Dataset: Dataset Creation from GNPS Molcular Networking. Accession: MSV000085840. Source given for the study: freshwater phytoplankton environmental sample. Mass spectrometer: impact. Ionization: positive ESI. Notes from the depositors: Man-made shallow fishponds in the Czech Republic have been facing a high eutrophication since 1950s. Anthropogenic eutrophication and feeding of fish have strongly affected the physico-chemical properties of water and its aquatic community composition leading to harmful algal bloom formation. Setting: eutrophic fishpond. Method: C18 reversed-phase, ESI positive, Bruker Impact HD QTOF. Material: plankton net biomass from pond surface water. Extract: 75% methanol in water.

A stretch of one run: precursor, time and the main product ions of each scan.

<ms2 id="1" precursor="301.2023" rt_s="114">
<peak_mz>301.201 299.184 240.952 222.942 210.994 194.982 192.984 174.973 158.960 156.963</peak_mz>
<intensity>999 77 50 55 49 52 207 132 49 183</intensity>
</ms2>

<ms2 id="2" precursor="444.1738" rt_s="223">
<peak_mz>239.095 238.093 221.086 220.082 194.066 192.087 190.086 178.073 166.086 162.091 148.074 138.054 122.096 120.081</peak_mz>
<intensity>109 999 27 265 31 22 22 27 57 47 20 22 23 75</intensity>
</ms2>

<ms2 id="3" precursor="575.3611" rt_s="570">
<peak_mz>575.356 573.342 281.198 279.183 250.144 141.112 140.108</peak_mz>
<intensity>999 239 158 65 46 105 217</intensity>
</ms2>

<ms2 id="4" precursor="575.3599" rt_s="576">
<peak_mz>575.357 573.340 544.279 526.258 298.224 281.198 279.184 141.112 140.107</peak_mz>
<intensity>999 102 50 31 42 150 45 79 172</intensity>
</ms2>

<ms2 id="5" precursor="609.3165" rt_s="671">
<peak_mz>609.316 298.224 284.106 282.202 281.197 263.184 256.201 140.109</peak_mz>
<intensity>999 39 24 37 248 22 19 33</intensity>
</ms2>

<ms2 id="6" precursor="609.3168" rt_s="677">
<peak_mz>609.316 298.225 282.201 281.198 256.205</peak_mz>
<intensity>999 41 33 236 44</intensity>
</ms2>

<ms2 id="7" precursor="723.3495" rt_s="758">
<peak_mz>694.308 693.308 692.304 664.306 650.316 649.306 648.315 620.316 532.223 531.221 515.229 503.223 488.216 321.145 299.151 295.126 216.104 167.094 155.093 138.065 134.096</peak_mz>
<intensity>73 389 999 31 29 87 97 32 38 145 59 39 27 31 75 36 30 65 28 28 44</intensity>
</ms2>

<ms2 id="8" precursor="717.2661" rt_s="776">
<peak_mz>715.398 640.313 639.312 638.314 637.311 636.297 635.292 621.295 620.306 619.302 617.280 577.276 308.208 266.188 140.107</peak_mz>
<intensity>77 60 236 301 999 58 64 112 185 559 57 133 129 186 120</intensity>
</ms2>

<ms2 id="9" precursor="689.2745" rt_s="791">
<peak_mz>612.315 611.315 610.321 609.317 298.224 281.198</peak_mz>
<intensity>36 267 300 999 39 100</intensity>
</ms2>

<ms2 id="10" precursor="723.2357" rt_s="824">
<peak_mz>646.276 645.276 644.281 643.278 520.291 519.787 298.225 281.196</peak_mz>
<intensity>62 409 277 999 24 37 24 98</intensity>
</ms2>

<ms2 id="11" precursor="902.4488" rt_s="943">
<peak_mz>822.500 743.535 742.534 726.530 725.526 724.526 707.504 706.512 701.515 700.518 683.505 682.503 597.412</peak_mz>
<intensity>43 79 139 91 444 999 63 102 34 97 112 307 53</intensity>
</ms2>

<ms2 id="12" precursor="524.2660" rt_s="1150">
<peak_mz>492.239 432.186 431.184 383.241 352.218 351.217 320.221 278.184 277.180 249.185 231.177 137.059</peak_mz>
<intensity>68 49 144 51 122 563 79 154 999 110 49 104</intensity>
</ms2>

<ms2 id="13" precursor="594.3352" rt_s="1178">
<peak_mz>456.304 455.303 438.293 437.291 261.133 260.128 243.120 242.118 197.184 196.181 162.090</peak_mz>
<intensity>122 415 108 419 40 330 43 236 106 999 53</intensity>
</ms2>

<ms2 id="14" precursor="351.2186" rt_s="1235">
<peak_mz>351.215 319.209 318.206 301.200 300.196 163.112 136.075 120.082</peak_mz>
<intensity>70 254 999 121 573 54 137 45</intensity>
</ms2>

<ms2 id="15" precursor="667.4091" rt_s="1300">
<peak_mz>623.352 622.348 595.358 594.352 591.326 590.321 445.270 441.239 427.260 413.244 373.176 341.150 323.140 250.180 233.190 222.185 215.179 180.138 179.143 151.095 150.091 135.117</peak_mz>
<intensity>31 71 30 76 61 173 53 72 92 112 141 58 30 90 87 159 66 59 56 89 999 33</intensity>
</ms2>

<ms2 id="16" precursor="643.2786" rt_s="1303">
<peak_mz>643.276 595.246 594.245 593.240 584.257 583.259 575.227 568.312 565.244 561.219 555.260 351.137 319.105 283.225 243.111</peak_mz>
<intensity>46 64 372 999 57 123 28 48 32 39 31 27 25 23 30</intensity>
</ms2>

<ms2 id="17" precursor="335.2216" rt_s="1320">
<peak_mz>335.219 319.227 309.243 291.235 273.225 137.059 119.086 109.065 107.086 95.085</peak_mz>
<intensity>999 887 250 638 522 696 231 223 242 246</intensity>
</ms2>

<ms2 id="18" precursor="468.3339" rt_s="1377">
<peak_mz>468.332 452.335 313.274 271.227 236.149 197.189 185.077 184.073 155.009 109.102 104.108</peak_mz>
<intensity>109 78 59 77 359 41 47 999 42 29 30</intensity>
</ms2>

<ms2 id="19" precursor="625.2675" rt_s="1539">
<peak_mz>625.266 608.258 607.257 548.233 547.235 429.090 371.101 359.027 356.071 355.070 341.018 299.061 297.083 285.009 281.051 267.000 225.042 223.064 177.112 133.086 115.075 89.060</peak_mz>
<intensity>155 75 178 47 171 96 141 132 95 999 107 165 70 121 133 108 67 390 77 234 139 49</intensity>
</ms2>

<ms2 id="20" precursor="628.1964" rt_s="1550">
<peak_mz>429.090 373.084 372.105 371.100 359.028 357.070 356.071 355.070 341.018 300.061 299.061 297.083 286.012 285.009 281.051 267.000 225.044 224.065 223.063 207.031 167.055 149.046</peak_mz>
<intensity>91 47 60 160 140 128 318 999 96 53 215 55 38 153 162 134 87 82 428 37 40 51</intensity>
</ms2>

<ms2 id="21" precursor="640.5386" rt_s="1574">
<peak_mz>609.237 597.272 582.242 581.241 554.252 553.275 552.272 537.251 495.239 460.400 429.089 371.102 359.027 356.070 355.070 341.019 299.062 285.009 281.051 237.079 223.063 133.086</peak_mz>
<intensity>132 201 190 523 317 149 329 164 141 232 109 137 116 169 999 122 210 122 151 514 179 119</intensity>
</ms2>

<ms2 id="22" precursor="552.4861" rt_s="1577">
<peak_mz>552.482 533.259 355.068 213.222 184.073 177.112 145.123 133.086 104.107 101.096 89.060</peak_mz>
<intensity>999 507 271 233 669 320 783 533 425 266 287</intensity>
</ms2>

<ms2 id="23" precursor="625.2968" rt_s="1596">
<peak_mz>625.293 623.287 608.285 607.283 606.279 605.276 593.267 592.263 591.262 575.259 574.254 573.250 565.277 564.272 563.262 559.238 547.262 546.259 545.255 532.243 531.240 459.219</peak_mz>
<intensity>186 999 22 134 618 778 21 90 120 25 116 160 21 35 21 30 89 428 660 32 40 25</intensity>
</ms2>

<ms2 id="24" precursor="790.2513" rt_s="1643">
<peak_mz>772.636 771.632 770.628 429.088 371.101 360.031 359.029 357.069 356.069 355.070 341.017 335.259 299.061 285.010 281.051 266.998 238.080 237.079 223.064 184.074 149.045 147.065</peak_mz>
<intensity>78 156 224 207 181 75 283 146 263 999 272 230 285 121 219 94 107 701 163 155 95 84</intensity>
</ms2>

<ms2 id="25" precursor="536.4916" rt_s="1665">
<peak_mz>416.036 415.037 359.029 344.976 341.018 326.966 325.321 301.059 300.063 299.305 299.062 283.048 282.052 281.052 276.268 239.095 223.064 221.085 167.055 149.045 147.065 133.085</peak_mz>
<intensity>159 371 128 114 125 133 101 111 247 112 999 101 219 867 239 135 123 129 275 516 340 127</intensity>
</ms2>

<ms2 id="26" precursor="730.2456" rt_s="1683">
<peak_mz>311.096 239.077 238.080 237.079 184.073 163.061</peak_mz>
<intensity>50 57 153 999 350 31</intensity>
</ms2>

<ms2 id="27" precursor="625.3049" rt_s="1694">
<peak_mz>625.303 595.285 594.279 593.276 580.518 580.260 579.515 579.257 578.253 565.281 553.270 552.269 551.266 550.259 522.263 518.233 506.228 492.212 491.208 490.238 463.214</peak_mz>
<intensity>999 6 33 107 14 9 36 62 204 5 9 69 238 8 8 8 5 12 35 6 5</intensity>
</ms2>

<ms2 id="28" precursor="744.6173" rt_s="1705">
<peak_mz>744.614 462.407 461.403 460.400 459.388 458.385 185.076 184.073 162.112 144.101</peak_mz>
<intensity>999 5 39 172 45 175 9 245 11 13</intensity>
</ms2>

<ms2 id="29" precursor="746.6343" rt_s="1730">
<peak_mz>746.630 551.506 462.405 461.403 460.400 313.275 184.073 162.112 144.102</peak_mz>
<intensity>999 14 8 75 328 48 75 9 7</intensity>
</ms2>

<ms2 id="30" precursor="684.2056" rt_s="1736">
<peak_mz>431.089 430.088 429.088 360.027 359.028 357.068 356.071 355.070 342.019 341.018 299.062 285.010 281.050 266.997 239.095 225.042 221.084 207.031 167.055 149.045 147.065 102.128</peak_mz>
<intensity>160 281 811 298 974 154 309 999 288 947 292 187 205 143 566 439 548 217 162 321 282 241</intensity>
</ms2>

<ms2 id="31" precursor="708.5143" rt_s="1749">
<peak_mz>665.462 664.457 663.454 609.398 608.395 607.391 553.334 552.333 551.329 496.270 495.266 439.203</peak_mz>
<intensity>36 194 451 56 360 999 30 240 760 77 301 27</intensity>
</ms2>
